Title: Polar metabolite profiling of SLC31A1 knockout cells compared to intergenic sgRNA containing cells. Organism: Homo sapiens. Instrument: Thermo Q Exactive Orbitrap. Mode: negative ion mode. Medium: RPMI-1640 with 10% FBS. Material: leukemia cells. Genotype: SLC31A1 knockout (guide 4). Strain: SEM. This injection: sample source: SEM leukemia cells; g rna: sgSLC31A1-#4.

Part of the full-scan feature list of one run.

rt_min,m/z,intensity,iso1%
2.59,167.988,2.7e5,-
2.59,165.988,2.5e5,-
2.59,500.920,2.3e5,-
2.59,171.012,2.2e5,-
2.61,180.999,3.8e5,-
2.61,434.070,3.4e5,-
2.61,224.020,2.3e5,-
2.61,435.033,2.1e5,-
2.61,229.035,2.0e5,-
2.61,222.014,2.0e5,-
2.63,162.993,4.6e5,-
2.63,206.009,1.8e5,-
2.65,227.020,2.3e6,-
2.65,449.969,1.1e6,-
2.65,322.907,1.1e6,-
2.65,184.025,3.0e5,-
2.65,165.988,2.5e5,-
2.65,281.249,1.7e5,-
2.67,83.014,2.5e6,5
2.67,178.984,1.5e6,-
2.67,122.002,1.0e6,-
2.67,196.062,6.2e5,-
2.67,179.003,5.8e5,-
2.67,222.041,3.9e5,-
2.67,353.052,3.4e5,-
2.67,398.970,2.5e5,-
2.69,166.985,1.4e6,-
2.69,243.051,3.5e5,-
2.69,446.945,3.4e5,-
2.69,254.067,2.2e5,-
2.69,139.007,2.1e5,-
2.69,223.073,1.9e5,-
2.70,154.998,1.5e6,-
2.70,124.003,3.2e5,-
2.70,98.025,2.9e5,-
2.70,192.067,2.0e5,-
2.72,129.019,1.0e6,-
2.72,178.930,5.2e5,-
2.72,549.950,4.3e5,-
2.72,149.044,4.1e5,-
2.72,714.928,3.5e5,-
2.72,133.051,2.2e5,-
2.74,197.009,9.6e5,-
2.74,215.020,9.2e5,-
2.74,213.041,4.3e5,-
2.74,185.045,3.1e5,-
2.74,285.062,1.9e5,-
2.76,261.937,1.7e6,10
2.76,126.012,1.7e6,-
2.76,240.051,8.7e5,20
2.76,148.988,8.2e5,-
2.76,148.946,4.2e5,-
2.76,85.029,2.3e5,-
2.76,153.067,1.9e5,-
2.78,149.994,7.8e5,-
2.78,128.009,6.6e5,-
2.78,135.971,3.6e5,-
2.78,78.011,3.0e5,-
2.78,179.005,2.8e5,-
2.78,165.988,2.6e5,-
2.78,508.012,2.5e5,-
2.78,89.027,2.1e5,-
2.78,179.035,2.0e5,-
2.78,178.968,2.0e5,-
2.78,87.009,2.0e5,-
2.78,132.012,1.9e5,-
2.78,194.004,1.8e5,-
2.80,186.041,1.9e6,9
2.80,120.009,1.5e6,-
2.80,222.971,5.5e5,-
2.80,118.030,4.7e5,-
2.80,133.017,4.5e5,-
2.80,223.024,4.4e5,-
2.80,150.998,2.9e5,-
2.80,364.061,2.8e5,-
2.80,284.023,2.6e5,-
2.80,126.905,2.4e5,-
2.80,96.977,2.3e5,-
2.80,311.041,2.1e5,-
2.80,114.056,1.7e5,-
2.80,165.041,1.7e5,-
2.82,148.999,7.3e5,-
2.82,133.994,7.3e5,-
2.82,179.976,3.5e5,-
2.84,124.994,1.4e6,-
2.84,239.020,9.3e5,-
2.84,179.055,7.9e5,-
2.84,447.003,5.6e5,-
2.84,446.997,4.5e5,-
2.84,138.990,3.1e5,-
2.84,102.002,3.1e5,-
2.84,470.949,2.5e5,-
2.84,431.083,2.5e5,-
2.84,115.040,2.3e5,-
2.86,179.000,1.4e6,-
2.86,122.002,1.2e6,-
2.86,121.041,1.1e6,-
2.86,179.989,1.1e6,-
2.86,148.988,8.3e5,-
2.86,136.040,7.4e5,-
2.86,149.042,4.3e5,-
2.86,178.978,3.9e5,-
2.86,132.987,3.4e5,-
2.86,164.996,2.5e5,-
2.86,147.986,2.4e5,-
2.86,180.030,1.9e5,-
2.86,357.047,1.8e5,-
2.86,715.930,1.8e5,-
2.86,269.030,1.8e5,-
2.88,135.002,6.3e5,-
2.88,105.019,5.9e5,-
2.88,223.980,5.6e5,-
2.88,149.991,4.5e5,-
2.88,195.030,3.5e5,-
2.88,101.061,3.0e5,-
2.88,94.006,2.3e5,-
2.88,323.909,2.1e5,-
2.90,195.004,2.3e6,-
2.90,130.017,5.1e5,-
2.90,225.004,4.4e5,-
2.90,327.036,4.1e5,-
2.90,163.985,3.5e5,-
2.90,207.030,3.3e5,-
2.90,170.991,2.6e5,-
2.92,121.983,8.5e5,-
2.92,122.995,8.5e5,-
2.92,245.066,5.4e5,-
2.92,141.019,5.0e5,-
2.92,123.009,4.3e5,-
2.92,484.927,3.1e5,-
2.92,222.893,2.4e5,-
2.94,468.953,2.3e6,21
2.94,241.035,1.9e6,12
2.94,194.987,3.4e5,-
2.94,271.046,3.3e5,-
2.94,165.988,2.4e5,-
2.94,194.006,2.4e5,-
2.94,289.057,2.0e5,-
2.94,219.041,2.0e5,-
2.94,315.036,1.7e5,-
2.95,179.992,1.3e6,-
2.95,407.002,8.7e5,24
2.95,122.025,5.4e5,-
2.95,195.012,2.1e5,-
2.95,187.025,1.9e5,-
2.95,217.035,1.8e5,-
2.97,123.056,2.0e6,7
2.97,453.024,8.2e5,31
2.97,106.041,3.3e5,-
2.97,116.014,3.0e5,-
2.97,174.997,2.9e5,-
2.97,99.009,2.3e5,-
2.97,240.015,2.1e5,-
2.97,348.978,2.0e5,-
2.97,339.036,1.9e5,-
2.97,164.035,1.8e5,-
2.97,149.024,1.8e5,-
2.99,194.046,1.3e6,-
2.99,211.025,7.6e5,-
2.99,261.061,5.1e5,-
2.99,190.054,4.9e5,-
2.99,742.956,3.6e5,-
2.99,418.035,2.4e5,-
2.99,199.982,2.0e5,-
2.99,346.981,2.0e5,-
2.99,271.065,1.9e5,-
2.99,201.041,1.9e5,-
3.01,165.019,1.7e6,11
3.01,229.035,8.8e5,-
3.01,226.072,4.4e5,-
3.01,151.001,4.0e5,-
3.03,389.009,6.4e5,-
3.03,150.056,2.7e5,-
3.03,185.009,1.9e5,-
3.05,270.062,1.1e6,-
3.05,154.051,6.5e5,-
3.05,157.014,5.3e5,-
3.05,297.025,3.2e5,-
3.05,179.005,3.2e5,-
3.05,582.992,2.7e5,50
3.05,122.033,2.4e5,-
3.05,123.011,1.9e5,-
3.07,225.040,5.2e5,-
3.07,311.915,3.0e5,-
3.07,213.004,2.7e5,-
3.07,254.067,2.6e5,-
3.07,283.046,2.0e5,-
3.07,166.993,1.9e5,-
3.07,238.036,1.7e5,-
3.09,154.998,9.8e5,-
3.09,313.056,5.0e5,-
3.09,524.948,2.6e5,-
3.11,121.029,2.1e6,-
3.11,199.025,1.2e6,-
3.11,353.049,5.8e5,-
3.11,110.025,4.2e5,-
3.11,359.002,3.5e5,-
3.11,255.051,2.6e5,-
3.13,182.046,1.3e6,11
3.13,212.057,4.2e5,-
